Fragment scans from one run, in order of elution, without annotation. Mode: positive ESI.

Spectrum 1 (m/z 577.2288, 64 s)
strong (>30%): 139.0669
medium (5-30%): 68.0386 96.0436 96.0655 98.0452 114.0007 122.0409 140.0661 166.0696 196.0712 197.0806 198.0840 249.0882 267.1036 280.7235 302.0138 333.0491 432.1050
weak (<5%): 137.0477 165.0421 299.0561 315.0428

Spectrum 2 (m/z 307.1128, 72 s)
strong (>30%): 78.9579
medium (5-30%): 55.0121 56.0061 56.0431 57.0627 58.9892 63.9374 67.0463 69.0257 70.0207 71.0411 72.0428 77.0301 79.0441 80.0408 80.9535 100.0627
weak (<5%): 55.0492 56.0557 57.0267 71.0206 84.0314

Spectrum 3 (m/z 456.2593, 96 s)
strong (>30%): 107.0601 130.0641 167.0694 168.0508 192.0804 193.0823 204.0780 205.0815 206.0909 282.1135 293.1028 294.1112 295.1212 296.1297 297.1280 309.1187 310.1345 311.1363 337.1601 338.1562
medium (5-30%): 91.0533 105.0402

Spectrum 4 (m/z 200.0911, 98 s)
strong (>30%): 51.0317 53.0481 63.0329 65.0250 67.0409 76.0308 77.0380 80.0646 104.0550
medium (5-30%): 52.0279 53.0236 54.0408 65.0487 66.0329 66.0545 77.0253 77.0511 78.0464 92.0402 92.0648 115.0732 130.0659

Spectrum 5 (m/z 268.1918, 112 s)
strong (>30%): 66.0380 77.0289 91.0433 118.0501 128.0439 167.0534 168.0613
medium (5-30%): 51.0175 65.0304 91.0271 93.0455 104.0365 106.0534 107.0468 115.0386 117.0427 129.0515 131.0560 140.0350 141.0508 166.0465 169.0639

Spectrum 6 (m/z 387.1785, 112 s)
strong (>30%): 77.0295 79.0451 105.0583
medium (5-30%): 51.0173 78.0322 103.0427 106.0595
weak (<5%): 55.0454 59.0410 65.0312 66.0369 80.0473 81.0249 91.0433 92.0443 93.0606 104.0446

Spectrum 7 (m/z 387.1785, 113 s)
strong (>30%): 77.0295 79.0451 105.0586
medium (5-30%): 91.0439 103.0404 106.0611
weak (<5%): 51.0182 65.0302 78.0366 80.0486 92.0460 93.0636 104.0436 105.0983 119.0355

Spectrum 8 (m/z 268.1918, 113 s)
strong (>30%): 65.0309 66.0381 77.0286 80.0403 91.0448 115.0388 117.0418 118.0514 166.0440 167.0523 168.0579
medium (5-30%): 51.0172 79.0423 107.0462 128.0326 129.0519 130.0498 133.0595 141.0391 143.0549 169.0669 183.0784

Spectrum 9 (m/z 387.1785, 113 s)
strong (>30%): 77.0295 79.0447 105.0579
medium (5-30%): 51.0172 78.0330 91.0422 103.0410 106.0606
weak (<5%): 65.0333 67.0443 80.0475 90.0349 93.0631 104.0456 106.1091 107.0633 136.0557 231.0789

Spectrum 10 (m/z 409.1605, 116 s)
strong (>30%): 55.0477 91.0431 93.0617 104.0344 120.0691 192.0657 195.0599 200.0826
medium (5-30%): 121.0466 246.0895 247.0831

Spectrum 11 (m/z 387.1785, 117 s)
strong (>30%): 77.0297 79.0462 105.0583
medium (5-30%): 91.0419 103.0422 106.0610
weak (<5%): 51.0179 53.0333 65.0305 69.0268 73.0209 78.0311 80.0502 92.0091 93.0580 104.0443 119.0351 143.0675

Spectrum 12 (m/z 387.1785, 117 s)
strong (>30%): 77.0295 79.0450 105.0580
medium (5-30%): 91.0428 103.0426 106.0621
weak (<5%): 51.0154 55.0485 65.0306 69.0260 78.0336 81.0248 88.0075 92.0473 93.0584 105.1065 128.0485

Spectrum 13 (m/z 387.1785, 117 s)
strong (>30%): 77.0303 79.0460 105.0590
medium (5-30%): 91.0441 103.0422 106.0601
weak (<5%): 51.0163 55.0481 61.0226 65.0327 69.0288 78.0322 78.0410 80.0474 93.0595 104.0435 119.0328 355.1581

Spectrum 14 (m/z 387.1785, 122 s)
strong (>30%): 77.0295 79.0453 105.0580
medium (5-30%): 78.0334 80.0481 91.0425 103.0432
weak (<5%): 51.0177 53.0306 65.0301 70.0594 73.0228 81.0238 92.0500 104.0473 106.0608 119.0312 157.0791 209.9775 247.0932 254.7775

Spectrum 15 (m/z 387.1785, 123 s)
strong (>30%): 77.0299 79.0446 105.0573
medium (5-30%): 51.0163 91.0417 103.0426 106.0604
weak (<5%): 53.0308 63.0136 65.0307 66.0376 67.0408 78.0362 80.0472 81.0228 88.0627 93.0536 109.0349 145.0896 158.0765 338.8039

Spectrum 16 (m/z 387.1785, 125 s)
strong (>30%): 77.0299 79.0446 105.0580
medium (5-30%): 65.0310 78.0330 91.0429 103.0421 106.0632
weak (<5%): 51.0179 53.0311 55.0113 67.0424 80.0488 81.0583 82.0565 93.0620 104.0464 106.0143 117.0353 184.0569 198.0518

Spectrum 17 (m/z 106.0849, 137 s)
strong (>30%): 50.0138 51.0215 61.0056

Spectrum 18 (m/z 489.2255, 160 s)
strong (>30%): 105.0698
medium (5-30%): 77.0375 79.0536 91.0530 103.0535 106.0732 119.0469
weak (<5%): 55.0541 57.0711 130.0620 130.0733 142.0765 153.0872

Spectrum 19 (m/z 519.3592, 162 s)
strong (>30%): 132.0792 174.1264
medium (5-30%): 91.0530 106.0656 118.0647 130.0664 133.0832 142.0754 144.0786 145.0900 146.0948 158.0936 159.1030 160.1044 175.1294
weak (<5%): 57.0690 77.0386 117.0549 119.0679 129.0708 131.0708 157.0981

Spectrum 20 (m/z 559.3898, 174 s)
strong (>30%): 198.1267 199.1302 214.1552 355.2153 371.2475 514.3157
medium (5-30%): 158.0931 172.1067 174.1282 182.0931 183.1037 184.1128 315.1829 341.1996 356.2202 357.2290 372.2507 458.2502 499.2875 515.3193 528.3329 529.3364

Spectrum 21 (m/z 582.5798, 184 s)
strong (>30%): 57.0800 70.0769 88.0919
medium (5-30%): 55.0644 58.0821 67.0660 69.0823 71.0803 71.0971 81.0837 85.1187 95.1016 102.1101 119.1034 311.3422
weak (<5%): 72.1045 73.0420 106.1062 169.1102 198.1617 199.1642 257.8561

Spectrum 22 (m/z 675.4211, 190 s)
strong (>30%): 105.0658 174.1267
medium (5-30%): 55.0537 57.0739 73.0642 87.0398 91.0528 93.0664 106.0278 121.0595 122.0675 129.0515 134.0923 157.1040 159.0990 189.1341 223.1307 247.1305 293.2474 316.2020 395.2285 550.5165

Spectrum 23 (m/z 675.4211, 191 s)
strong (>30%): 85.0255 105.0711 174.1252 210.1112
medium (5-30%): 57.0288 83.0478 88.0394 93.0687 99.0403 121.0594 133.0547 145.0925 174.1544 190.0826 198.1265 199.1299 275.1820 414.4008 476.1698 584.3896
weak (<5%): 510.2060

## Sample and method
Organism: Antarctic bacteria
Instrument: Agilent QTOF
Study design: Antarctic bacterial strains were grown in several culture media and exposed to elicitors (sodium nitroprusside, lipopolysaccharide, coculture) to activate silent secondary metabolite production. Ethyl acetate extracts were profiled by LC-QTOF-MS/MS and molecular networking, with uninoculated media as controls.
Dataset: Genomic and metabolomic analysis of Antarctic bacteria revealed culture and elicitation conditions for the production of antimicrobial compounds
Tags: Metabolome, Antarctic, Bacteria
MassIVE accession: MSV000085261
